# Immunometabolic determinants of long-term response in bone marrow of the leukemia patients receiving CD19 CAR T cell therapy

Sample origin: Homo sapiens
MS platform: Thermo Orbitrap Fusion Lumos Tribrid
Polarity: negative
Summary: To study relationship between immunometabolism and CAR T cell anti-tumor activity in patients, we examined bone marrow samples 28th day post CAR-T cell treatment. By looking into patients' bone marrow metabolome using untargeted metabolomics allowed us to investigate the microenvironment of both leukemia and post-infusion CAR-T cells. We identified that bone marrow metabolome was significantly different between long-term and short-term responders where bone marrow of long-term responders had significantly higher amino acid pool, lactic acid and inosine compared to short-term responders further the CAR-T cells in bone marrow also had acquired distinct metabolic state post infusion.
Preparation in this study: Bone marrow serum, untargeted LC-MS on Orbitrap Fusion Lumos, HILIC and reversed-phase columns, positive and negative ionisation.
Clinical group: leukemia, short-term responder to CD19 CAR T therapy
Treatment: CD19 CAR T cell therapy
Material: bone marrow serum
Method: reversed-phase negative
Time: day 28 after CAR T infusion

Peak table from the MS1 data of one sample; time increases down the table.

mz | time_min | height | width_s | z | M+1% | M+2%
255.8223 | 1.74 | 7.8e5 | 6 | - | - | -
142.9466 | 1.74 | 2.2e5 | 13 | - | - | -
117.9286 | 1.75 | 4.0e5 | 5 | - | - | -
342.0444 | 1.76 | 6.2e5 | 4 | - | - | -
240.0515 | 1.76 | 2.2e5 | 5 | - | - | -
302.0519 | 1.77 | 1.1e6 | 4 | 1 | 11 | -
189.0405 | 1.77 | 7.9e5 | 3 | - | - | -
201.8021 | 1.77 | 6.1e5 | 7 | - | - | -
255.9381 | 1.77 | 4.0e5 | 7 | - | - | -
211.0139 | 1.77 | 3.7e5 | 3 | - | - | -
193.8157 | 1.77 | 2.6e5 | 6 | - | - | -
418.0300 | 1.77 | 2.0e5 | 5 | - | - | -
181.0002 | 1.77 | 2.0e5 | 7 | - | - | -
265.9668 | 1.78 | 1.1e6 | 6 | 1 | 8 | -
179.0031 | 1.78 | 7.5e5 | 7 | - | - | -
189.0320 | 1.78 | 5.5e5 | 7 | - | - | -
204.9968 | 1.78 | 2.5e5 | 7 | - | - | -
257.0193 | 1.78 | 2.3e5 | 3 | - | - | -
296.9647 | 1.78 | 2.2e5 | 3 | - | - | -
218.9484 | 1.79 | 9.3e5 | 6 | - | - | -
220.9454 | 1.79 | 3.6e5 | 6 | - | - | -
227.9811 | 1.79 | 2.7e5 | 6 | 1 | 14 | 60
143.0264 | 1.79 | 2.4e5 | 6 | - | - | -
391.9903 | 1.79 | 2.0e5 | 6 | 1 | 20 | -
287.0601 | 1.80 | 1.2e6 | 4 | 1 | 10 | -
202.9779 | 1.80 | 9.0e5 | 5 | - | - | -
440.0417 | 1.80 | 7.2e5 | 3 | 1 | 16 | -
262.9757 | 1.80 | 5.5e5 | 6 | - | - | -
331.9845 | 1.80 | 5.4e5 | 4 | 1 | 10 | 31
267.0542 | 1.80 | 5.4e5 | 4 | - | - | -
309.0422 | 1.80 | 5.3e5 | 4 | 1 | 8 | -
471.0393 | 1.80 | 5.3e5 | 4 | 1 | 16 | -
303.0267 | 1.80 | 5.0e5 | 4 | - | - | -
462.0238 | 1.80 | 4.9e5 | 4 | 1 | 26 | -
479.9870 | 1.80 | 4.7e5 | 3 | 1 | 29 | -
409.1122 | 1.80 | 4.6e5 | 3 | 1 | 19 | -
339.0786 | 1.80 | 4.4e5 | 6 | 1 | 10 | -
200.9823 | 1.80 | 4.1e5 | 5 | - | - | -
304.0276 | 1.80 | 3.8e5 | 3 | - | - | -
353.9665 | 1.80 | 3.4e5 | 4 | - | - | -
260.9622 | 1.80 | 3.3e5 | 5 | - | - | -
210.9404 | 1.80 | 3.2e5 | 6 | - | - | -
279.8905 | 1.80 | 3.1e5 | 4 | - | - | -
361.0134 | 1.80 | 2.8e5 | 5 | 1 | 18 | -
249.9034 | 1.80 | 2.8e5 | 5 | - | - | -
318.9977 | 1.80 | 2.6e5 | 5 | - | - | -
299.0160 | 1.80 | 2.5e5 | 3 | - | - | -
243.9140 | 1.80 | 2.3e5 | 4 | - | - | -
446.9551 | 1.80 | 2.2e5 | 4 | - | - | -
415.9575 | 1.80 | 2.2e5 | 4 | - | - | -
235.0373 | 1.80 | 2.1e5 | 4 | - | - | -
370.0080 | 1.80 | 2.0e5 | 5 | - | - | -
325.0104 | 1.80 | 2.0e5 | 4 | - | - | -
326.0094 | 1.80 | 1.9e5 | 4 | - | - | -
510.9850 | 1.80 | 1.9e5 | 3 | - | - | -
284.9576 | 1.80 | 1.8e5 | 6 | - | - | -
385.0273 | 1.80 | 1.7e5 | 4 | - | - | -
320.9980 | 1.80 | 1.7e5 | 4 | - | - | -
220.9696 | 1.81 | 1.2e6 | 4 | 1 | 8 | 5
102.0276 | 1.81 | 1.0e6 | 3 | - | - | -
280.9390 | 1.81 | 9.3e5 | 5 | 1 | 11 | 28
239.9437 | 1.81 | 7.0e5 | 3 | 1 | 13 | 33
203.9669 | 1.81 | 4.5e5 | 4 | - | - | -
403.0951 | 1.81 | 4.4e5 | 3 | 1 | 13 | -
297.0151 | 1.81 | 4.2e5 | 3 | - | - | -
281.0430 | 1.81 | 4.0e5 | 4 | - | - | -
489.0027 | 1.81 | 2.7e5 | 3 | 1 | 27 | -
294.0125 | 1.81 | 2.6e5 | 4 | - | - | -
406.9625 | 1.81 | 2.2e5 | 4 | - | - | -
281.0520 | 1.81 | 2.0e5 | 4 | - | - | -
431.0468 | 1.81 | 1.8e5 | 3 | - | - | -
271.9233 | 1.82 | 9.7e5 | 5 | - | - | -
264.0719 | 1.82 | 4.0e5 | 4 | - | - | -
153.8686 | 1.82 | 3.1e5 | 6 | - | - | -
226.9819 | 1.82 | 2.2e5 | 3 | - | - | -
155.8657 | 1.82 | 2.0e5 | 7 | - | - | -
295.0016 | 1.82 | 1.8e5 | 4 | - | - | -
261.0530 | 1.83 | 5.1e5 | 3 | - | - | -
302.9212 | 1.83 | 4.7e5 | 6 | 1 | 17 | 10
119.0321 | 1.83 | 4.4e5 | 3 | - | - | -
291.9825 | 1.83 | 2.3e5 | 2 | - | - | -
300.9983 | 1.83 | 2.1e5 | 3 | - | - | -
314.0666 | 1.85 | 7.5e5 | 5 | 1 | 13 | 6
289.9820 | 1.87 | 1.3e6 | 4 | 1 | 8 | 11
117.9287 | 1.87 | 4.9e5 | 60 | - | - | -
173.0092 | 1.87 | 3.3e5 | 5 | - | - | -
194.9276 | 1.87 | 2.9e5 | 10 | - | - | -
256.0307 | 1.87 | 2.7e5 | 4 | - | - | -
238.0201 | 1.87 | 2.6e5 | 4 | - | - | -
275.0098 | 1.87 | 2.1e5 | 4 | - | - | -
379.0509 | 1.87 | 2.0e5 | 3 | - | - | -
276.0175 | 1.87 | 1.9e5 | 4 | - | - | -
216.9094 | 1.88 | 5.1e5 | 17 | - | - | -
412.0612 | 1.88 | 4.3e5 | 3 | 1 | 19 | -
196.8853 | 1.88 | 3.3e5 | 25 | - | - | -
273.9967 | 1.88 | 3.3e5 | 4 | 1 | 14 | 36
357.9694 | 1.88 | 2.9e5 | 4 | - | - | -
258.0263 | 1.88 | 2.7e5 | 4 | - | - | -
369.9387 | 1.88 | 2.5e5 | 4 | - | - | -
326.9719 | 1.88 | 2.4e5 | 4 | - | - | -
352.0131 | 1.88 | 2.0e5 | 4 | - | - | -
282.0301 | 1.88 | 1.9e5 | 4 | - | - | -
290.9291 | 1.88 | 1.8e5 | 3 | - | - | -
292.9261 | 1.88 | 1.7e5 | 4 | - | - | -
283.0293 | 1.88 | 1.7e5 | 3 | - | - | -
154.9188 | 1.89 | 2.7e5 | 17 | - | - | -
115.9207 | 1.91 | 3.0e5 | 45 | 1 | 9 | -
100.9336 | 1.91 | 2.0e5 | 45 | - | - | -
162.8392 | 1.92 | 7.9e5 | 13 | 1 | 4 | 32
159.8602 | 1.93 | 2.4e5 | 58 | - | - | -
178.8937 | 1.93 | 1.8e5 | 13 | - | - | -
278.8366 | 1.93 | 1.7e5 | 13 | - | - | -
257.8192 | 1.93 | 1.3e6 | 9 | - | - | -
215.8685 | 1.93 | 6.5e5 | 8 | - | - | -
241.8827 | 1.93 | 6.4e5 | 12 | - | - | -
219.8455 | 1.93 | 5.7e5 | 9 | - | - | -
259.8162 | 1.93 | 4.6e5 | 9 | - | - | -
125.8732 | 1.93 | 4.5e5 | 9 | - | - | -
217.8656 | 1.93 | 4.3e5 | 7 | - | - | -
221.8425 | 1.93 | 3.8e5 | 9 | - | - | -
164.9476 | 1.93 | 3.4e5 | 26 | - | - | -
213.8888 | 1.93 | 1.7e5 | 9 | - | - | -
127.8703 | 1.94 | 3.0e5 | 8 | - | - | -
186.9295 | 1.94 | 2.1e5 | 30 | - | - | -
135.9021 | 1.94 | 2.1e5 | 45 | - | - | -
193.8157 | 1.94 | 1.8e5 | 6 | - | - | -
205.8397 | 1.95 | 1.3e6 | 7 | - | - | -
255.8223 | 1.95 | 1.3e6 | 9 | - | - | -
207.8367 | 1.95 | 1.3e6 | 7 | - | - | -
204.8928 | 1.95 | 1.2e6 | 12 | - | - | -
160.8422 | 1.95 | 8.1e5 | 13 | - | - | -
188.9077 | 1.95 | 6.3e5 | 12 | - | - | -
209.8338 | 1.95 | 4.0e5 | 7 | - | - | -
157.8631 | 1.95 | 4.0e5 | 13 | - | - | -
272.8802 | 1.95 | 3.2e5 | 9 | - | - | -
179.8412 | 1.95 | 2.0e5 | 8 | - | - | -
176.8979 | 1.95 | 1.9e5 | 20 | - | - | -
265.8509 | 1.97 | 2.1e5 | 9 | - | - | -
130.0510 | 2.01 | 7.5e5 | 4 | 1 | 5 | -
260.0234 | 2.01 | 1.2e6 | 6 | 1 | 10 | 4
227.9050 | 2.01 | 8.8e5 | 4 | 1 | 4 | 63
247.9626 | 2.02 | 5.5e5 | 4 | - | - | -
210.9727 | 2.02 | 5.3e5 | 4 | - | - | -
171.0276 | 2.02 | 4.3e5 | 4 | - | - | -
237.9337 | 2.02 | 2.7e5 | 4 | - | - | -
185.9626 | 2.03 | 2.9e5 | 4 | - | - | -
224.0790 | 2.04 | 7.2e5 | 5 | 1 | 9 | -
296.0620 | 2.04 | 2.1e5 | 4 | - | - | -
290.9292 | 2.05 | 1.7e5 | 7 | - | - | -
326.9719 | 2.06 | 2.3e5 | 7 | - | - | -
121.0444 | 2.07 | 8.9e5 | 7 | - | - | -
379.0510 | 2.07 | 1.9e5 | 5 | - | - | -
215.0327 | 2.07 | 1.8e5 | 6 | - | - | -
412.0613 | 2.08 | 7.0e5 | 4 | 1 | 14 | -
256.0307 | 2.08 | 5.5e5 | 5 | - | - | -
258.0263 | 2.08 | 5.4e5 | 5 | - | - | -
369.1148 | 2.08 | 4.8e5 | 3 | 1 | 17 | -
238.0201 | 2.08 | 4.8e5 | 5 | - | - | -
273.9968 | 2.08 | 4.6e5 | 5 | 1 | 11 | 38
282.0302 | 2.08 | 4.3e5 | 5 | - | - | -
283.0294 | 2.08 | 3.9e5 | 5 | - | - | -
130.0873 | 2.08 | 3.6e5 | 5 | - | - | -
360.0992 | 2.08 | 3.4e5 | 3 | - | - | -
334.0082 | 2.08 | 3.4e5 | 5 | 1 | 13 | 13
406.1049 | 2.08 | 2.7e5 | 3 | 1 | 14 | -
276.0175 | 2.09 | 4.1e5 | 5 | 1 | 9 | 18
352.0131 | 2.09 | 3.7e5 | 5 | - | - | -
357.9695 | 2.09 | 3.5e5 | 6 | 1 | 14 | 8
275.0098 | 2.09 | 2.9e5 | 5 | - | - | -
123.9464 | 2.09 | 2.2e5 | 5 | - | - | -
231.0200 | 2.09 | 1.7e5 | 4 | - | - | -
144.9235 | 2.14 | 1.9e5 | 46 | - | - | -
282.0843 | 2.16 | 6.5e5 | 5 | 1 | 11 | -
207.8368 | 2.17 | 1.0e6 | 25 | - | - | -
255.8223 | 2.17 | 8.3e5 | 27 | - | - | -
257.8193 | 2.17 | 8.0e5 | 27 | - | - | -
199.8050 | 2.17 | 7.9e5 | 18 | 1 | 3 | 21
209.8338 | 2.17 | 3.2e5 | 26 | - | - | -
259.8162 | 2.17 | 2.9e5 | 27 | - | - | -
215.8685 | 2.19 | 6.7e5 | 28 | - | - | -
217.8656 | 2.19 | 4.4e5 | 28 | - | - | -
162.8935 | 2.19 | 2.1e5 | 239 | - | - | -
265.8510 | 2.19 | 2.1e5 | 28 | - | - | -
219.8455 | 2.20 | 5.1e5 | 27 | - | - | -
221.8426 | 2.20 | 3.4e5 | 28 | - | - | -
227.8945 | 2.20 | 1.8e5 | 29 | - | - | -
205.8398 | 2.21 | 1.1e6 | 26 | 1 | 2 | -
272.8802 | 2.21 | 2.3e5 | 24 | - | - | -
190.9047 | 2.22 | 2.6e5 | 31 | - | - | -
227.9050 | 2.27 | 6.1e5 | 4 | - | - | -
210.9727 | 2.27 | 5.2e5 | 4 | - | - | -
247.9626 | 2.27 | 4.5e5 | 4 | - | - | -
229.9020 | 2.27 | 4.1e5 | 4 | - | - | -
171.0276 | 2.27 | 2.9e5 | 4 | - | - | -
237.9336 | 2.27 | 1.9e5 | 4 | - | - | -
225.8974 | 2.36 | 5.5e5 | 30 | - | - | -
207.9312 | 2.38 | 7.6e5 | 124 | - | - | -
181.0368 | 2.38 | 2.3e5 | 4 | - | - | -
352.8539 | 2.44 | 1.9e5 | 30 | - | - | -
188.9077 | 2.45 | 6.8e5 | 30 | - | - | -
